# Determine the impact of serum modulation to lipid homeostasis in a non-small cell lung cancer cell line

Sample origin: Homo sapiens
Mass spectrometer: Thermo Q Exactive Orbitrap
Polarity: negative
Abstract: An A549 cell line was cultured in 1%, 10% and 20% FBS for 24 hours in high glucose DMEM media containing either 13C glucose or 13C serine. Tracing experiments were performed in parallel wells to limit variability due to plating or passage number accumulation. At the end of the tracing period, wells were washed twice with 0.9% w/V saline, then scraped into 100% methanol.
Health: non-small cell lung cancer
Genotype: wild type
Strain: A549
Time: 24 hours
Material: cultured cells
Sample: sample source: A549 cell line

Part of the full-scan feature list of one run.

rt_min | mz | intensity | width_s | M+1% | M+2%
1.82 | 1197.201 | 6.4e4 | 15 | 55 | -
1.82 | 1113.237 | 5.7e4 | 11 | - | -
1.82 | 972.200 | 5.4e4 | 15 | - | -
1.83 | 793.203 | 2.0e5 | 18 | 31 | -
1.83 | 857.217 | 1.6e5 | 18 | - | -
1.83 | 907.215 | 1.5e5 | 15 | - | -
1.83 | 767.178 | 1.2e5 | 12 | - | -
1.83 | 1109.231 | 1.2e5 | 17 | 83 | -
1.83 | 1077.224 | 9.9e4 | 11 | - | -
1.83 | 537.148 | 8.8e4 | 17 | - | -
1.83 | 1099.256 | 8.5e4 | 15 | - | -
1.83 | 1069.202 | 8.5e4 | 15 | - | -
1.83 | 1133.188 | 7.4e4 | 13 | 62 | -
1.83 | 877.135 | 6.8e4 | 15 | - | -
1.83 | 981.204 | 5.4e4 | 17 | - | -
1.83 | 1020.215 | 4.8e4 | 16 | - | -
1.83 | 1107.234 | 4.8e4 | 10 | - | -
1.84 | 974.203 | 2.3e5 | 14 | 33 | -
1.84 | 729.189 | 2.0e5 | 16 | - | -
1.84 | 601.162 | 1.7e5 | 17 | - | -
1.84 | 779.156 | 6.8e4 | 16 | - | -
1.84 | 1013.210 | 5.8e4 | 11 | - | -
1.84 | 1084.229 | 5.7e4 | 15 | - | -
1.85 | 921.230 | 1.4e5 | 16 | 42 | -
1.85 | 971.197 | 1.2e5 | 18 | - | -
1.85 | 339.200 | 1.1e5 | 122 | - | -
1.85 | 907.183 | 1.1e5 | 18 | - | -
1.85 | 207.139 | 8.5e4 | 19 | - | -
1.85 | 1148.242 | 4.8e4 | 18 | - | -
1.86 | 1038.216 | 2.0e5 | 15 | 43 | -
1.86 | 1102.230 | 1.8e5 | 14 | 38 | -
1.86 | 985.244 | 1.2e5 | 17 | - | -
1.86 | 1100.226 | 6.3e4 | 15 | - | -
1.87 | 1173.245 | 1.4e5 | 20 | - | -
1.87 | 1035.210 | 1.2e5 | 17 | 47 | -
1.87 | 1163.238 | 1.1e5 | 15 | - | -
1.87 | 265.148 | 1.1e5 | 23 | - | -
1.87 | 1177.283 | 6.7e4 | 16 | 38 | -
1.87 | 1167.249 | 6.3e4 | 15 | - | -
1.87 | 783.165 | 5.5e4 | 15 | - | -
1.87 | 679.192 | 5.0e4 | 21 | - | -
1.88 | 1141.740 | 9.2e4 | 17 | - | -
1.88 | 1045.217 | 8.9e4 | 17 | 82 | -
1.88 | 1113.270 | 8.1e4 | 16 | - | -
1.89 | 1013.712 | 5.1e4 | 14 | - | -
1.90 | 1077.726 | 8.8e4 | 15 | - | -
1.91 | 297.153 | 2.2e5 | 28 | 17 | -
1.91 | 1173.746 | 8.5e4 | 18 | - | -
1.91 | 1049.256 | 8.4e4 | 17 | - | -
1.91 | 743.204 | 4.6e4 | 15 | - | -
1.95 | 349.945 | 5.7e4 | 10 | - | -
1.95 | 1156.123 | 4.5e4 | 16 | - | -
1.97 | 303.939 | 1.3e5 | 8 | - | -
1.97 | 343.910 | 1.2e5 | 7 | - | -
1.97 | 301.863 | 1.0e5 | 8 | - | -
1.97 | 305.936 | 9.9e4 | 6 | - | -
1.97 | 289.906 | 7.3e4 | 7 | - | -
1.97 | 291.903 | 6.2e4 | 7 | - | -
1.98 | 261.892 | 1.9e5 | 9 | - | -
1.98 | 259.816 | 1.7e5 | 8 | - | -
1.98 | 263.889 | 1.4e5 | 8 | - | -
1.98 | 223.839 | 6.6e4 | 7 | - | -
1.98 | 226.924 | 5.2e4 | 9 | - | -
1.99 | 217.866 | 6.1e4 | 12 | - | -
2.00 | 416.075 | 5.3e4 | 8 | - | -
2.00 | 345.059 | 4.4e4 | 13 | - | -
2.01 | 418.072 | 4.5e4 | 10 | - | -
2.02 | 201.802 | 2.5e5 | 10 | - | -
2.02 | 209.834 | 1.4e5 | 12 | - | -
2.02 | 215.868 | 9.2e4 | 14 | - | -
2.03 | 347.915 | 1.1e5 | 12 | - | -
2.06 | 311.938 | 1.2e5 | 12 | - | -
2.06 | 345.918 | 1.2e5 | 12 | - | -
2.06 | 268.801 | 7.6e4 | 17 | - | -
2.06 | 213.889 | 5.1e4 | 9 | - | -
2.06 | 961.202 | 4.5e4 | 21 | - | -
2.07 | 216.899 | 1.4e5 | 9 | - | -
2.07 | 218.896 | 9.4e4 | 9 | - | -
2.07 | 863.165 | 5.1e4 | 20 | - | -
2.07 | 822.139 | 4.6e4 | 21 | - | -
2.08 | 1025.216 | 4.9e4 | 15 | - | -
2.09 | 1013.176 | 6.2e4 | 18 | - | -
2.09 | 951.162 | 5.3e4 | 20 | - | -
2.09 | 670.130 | 4.5e4 | 18 | - | -
2.10 | 757.123 | 2.6e5 | 17 | 22 | 31
2.10 | 629.096 | 2.6e5 | 21 | 19 | 33
2.10 | 733.141 | 2.1e5 | 19 | 25 | -
2.10 | 565.082 | 2.0e5 | 20 | 19 | 34
2.10 | 309.941 | 1.9e5 | 13 | - | -
2.10 | 628.119 | 1.6e5 | 22 | - | -
2.10 | 885.150 | 1.4e5 | 21 | 27 | 40
2.10 | 1053.210 | 1.1e5 | 18 | - | -
2.10 | 823.133 | 7.0e4 | 18 | - | -
2.10 | 671.124 | 6.8e4 | 20 | - | -
2.10 | 719.162 | 6.1e4 | 18 | - | -
2.10 | 705.146 | 6.1e4 | 18 | - | -
2.10 | 798.158 | 5.9e4 | 16 | - | -
2.10 | 769.160 | 5.9e4 | 21 | - | -
2.10 | 689.114 | 5.1e4 | 18 | - | -
2.11 | 693.127 | 2.7e5 | 22 | - | -
